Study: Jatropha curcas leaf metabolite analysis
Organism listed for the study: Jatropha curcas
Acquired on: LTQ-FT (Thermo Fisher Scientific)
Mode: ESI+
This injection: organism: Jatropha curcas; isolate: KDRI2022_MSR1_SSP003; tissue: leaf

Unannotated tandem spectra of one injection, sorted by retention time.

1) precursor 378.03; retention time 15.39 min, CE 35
> 309.97  100

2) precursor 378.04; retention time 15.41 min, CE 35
> 309.95  100

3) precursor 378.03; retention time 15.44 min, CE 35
> 309.97  100

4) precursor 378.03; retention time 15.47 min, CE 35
> 309.96  100

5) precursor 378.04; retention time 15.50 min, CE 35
> 309.97  100

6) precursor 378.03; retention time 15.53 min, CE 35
> 309.98  100

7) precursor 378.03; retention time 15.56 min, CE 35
> 309.95  100

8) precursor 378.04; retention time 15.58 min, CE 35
> 309.97  100

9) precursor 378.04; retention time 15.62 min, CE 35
> 309.97  100

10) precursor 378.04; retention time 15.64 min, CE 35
> 309.98  100

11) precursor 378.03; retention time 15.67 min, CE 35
> 309.97  100

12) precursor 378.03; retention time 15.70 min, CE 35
> 309.97  100

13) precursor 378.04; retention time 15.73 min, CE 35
> 309.96  100

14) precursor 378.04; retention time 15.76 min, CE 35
> 309.98  100

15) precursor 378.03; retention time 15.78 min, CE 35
> 309.96  100

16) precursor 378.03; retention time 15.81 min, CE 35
> 309.97  100

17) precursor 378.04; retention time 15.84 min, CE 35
> 309.96  100

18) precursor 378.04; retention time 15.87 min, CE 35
> 309.97  100

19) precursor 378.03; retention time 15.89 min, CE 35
> 309.98  100

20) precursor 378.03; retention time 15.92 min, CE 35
> 310.02  100

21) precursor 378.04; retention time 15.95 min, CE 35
> 309.92  100

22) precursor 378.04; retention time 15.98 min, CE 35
> 309.98  100

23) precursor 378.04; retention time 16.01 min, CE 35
> 309.96  100

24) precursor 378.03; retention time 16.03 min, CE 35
> 309.99  100

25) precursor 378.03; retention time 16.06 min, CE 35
> 309.99  100

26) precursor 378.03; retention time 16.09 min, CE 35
> 309.95  100

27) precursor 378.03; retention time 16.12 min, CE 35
> 309.97  100

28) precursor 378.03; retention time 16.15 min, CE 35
> 309.96  100

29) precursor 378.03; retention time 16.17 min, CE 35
> 309.97  100

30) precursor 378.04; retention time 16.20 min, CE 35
> 309.95  100

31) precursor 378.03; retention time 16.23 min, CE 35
> 309.94  100

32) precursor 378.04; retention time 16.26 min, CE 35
> 309.99  100

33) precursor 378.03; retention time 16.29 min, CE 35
> 309.99  100

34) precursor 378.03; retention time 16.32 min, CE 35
> 309.97  100

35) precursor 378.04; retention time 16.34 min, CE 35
> 309.97  100

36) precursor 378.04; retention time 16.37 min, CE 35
> 310.00  100

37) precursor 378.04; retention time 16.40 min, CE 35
> 309.98  100

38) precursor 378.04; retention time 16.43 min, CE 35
> 309.96  100

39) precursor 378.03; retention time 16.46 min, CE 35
> 309.96  100

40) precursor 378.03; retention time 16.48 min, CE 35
> 309.97  100

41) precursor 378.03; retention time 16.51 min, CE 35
> 310.00  100

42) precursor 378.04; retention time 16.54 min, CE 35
> 309.99  100

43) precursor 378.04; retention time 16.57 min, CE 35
> 309.95  100

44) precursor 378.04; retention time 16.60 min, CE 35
> 309.95  100

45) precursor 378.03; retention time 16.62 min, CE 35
> 309.99  100

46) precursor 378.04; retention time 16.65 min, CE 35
> 309.96  100

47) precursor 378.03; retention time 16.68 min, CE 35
> 309.99  100

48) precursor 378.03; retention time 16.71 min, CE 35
> 309.96  100

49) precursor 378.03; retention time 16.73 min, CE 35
> 309.95  100

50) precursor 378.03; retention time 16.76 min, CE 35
> 310.01  100

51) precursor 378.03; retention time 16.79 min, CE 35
> 310.00  100

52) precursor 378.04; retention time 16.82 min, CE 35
> 309.98  100

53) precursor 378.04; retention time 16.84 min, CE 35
> 309.98  100

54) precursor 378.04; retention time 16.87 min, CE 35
> 309.99  100

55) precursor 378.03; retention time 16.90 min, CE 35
> 309.96  100

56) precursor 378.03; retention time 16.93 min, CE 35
> 309.97  100

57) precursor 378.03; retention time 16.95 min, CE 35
> 309.98  100

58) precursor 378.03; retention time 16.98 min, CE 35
> 309.96  100

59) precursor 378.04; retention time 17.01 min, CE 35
> 309.95  100

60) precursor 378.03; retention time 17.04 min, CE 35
> 309.95  100

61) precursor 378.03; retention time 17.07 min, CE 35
> 309.99  100

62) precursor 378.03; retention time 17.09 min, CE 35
> 309.99  100

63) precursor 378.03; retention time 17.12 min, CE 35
> 309.94  100

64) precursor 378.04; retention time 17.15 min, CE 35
> 309.96  100

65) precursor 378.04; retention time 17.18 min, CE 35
> 310.00  100

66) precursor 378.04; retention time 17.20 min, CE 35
> 309.96  100

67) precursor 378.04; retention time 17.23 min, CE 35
> 309.95  100

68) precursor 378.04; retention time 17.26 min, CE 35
> 309.96  100

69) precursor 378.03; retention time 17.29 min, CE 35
> 309.98  100

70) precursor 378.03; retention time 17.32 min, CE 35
> 309.95  100

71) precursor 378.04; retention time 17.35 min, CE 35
> 309.99  100

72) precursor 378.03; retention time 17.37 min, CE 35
> 309.97  100

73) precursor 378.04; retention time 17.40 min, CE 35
> 309.95  100

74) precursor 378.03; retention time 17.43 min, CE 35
> 309.98  100

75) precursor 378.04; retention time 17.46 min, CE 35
> 309.99  100

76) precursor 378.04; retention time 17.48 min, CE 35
> 309.96  100

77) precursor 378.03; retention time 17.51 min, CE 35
> 309.99  100

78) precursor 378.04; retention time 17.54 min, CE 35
> 309.96  100

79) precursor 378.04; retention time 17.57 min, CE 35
> 309.99  100

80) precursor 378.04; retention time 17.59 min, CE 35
> 309.96  100

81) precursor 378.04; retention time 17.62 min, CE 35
> 309.97  100

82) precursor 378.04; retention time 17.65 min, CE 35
> 309.96  100

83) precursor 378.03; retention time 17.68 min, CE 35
> 309.97  100

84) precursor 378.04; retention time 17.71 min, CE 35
> 309.97  100

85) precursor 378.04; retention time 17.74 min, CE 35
> 309.98  100

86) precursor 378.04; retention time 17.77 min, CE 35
> 309.97  100

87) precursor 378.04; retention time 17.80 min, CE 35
> 309.96  100

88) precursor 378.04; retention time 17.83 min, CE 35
> 309.95  100

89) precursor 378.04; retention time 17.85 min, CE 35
> 309.95  100

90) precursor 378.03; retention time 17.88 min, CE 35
> 309.96  100

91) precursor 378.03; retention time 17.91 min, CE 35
> 309.96  100
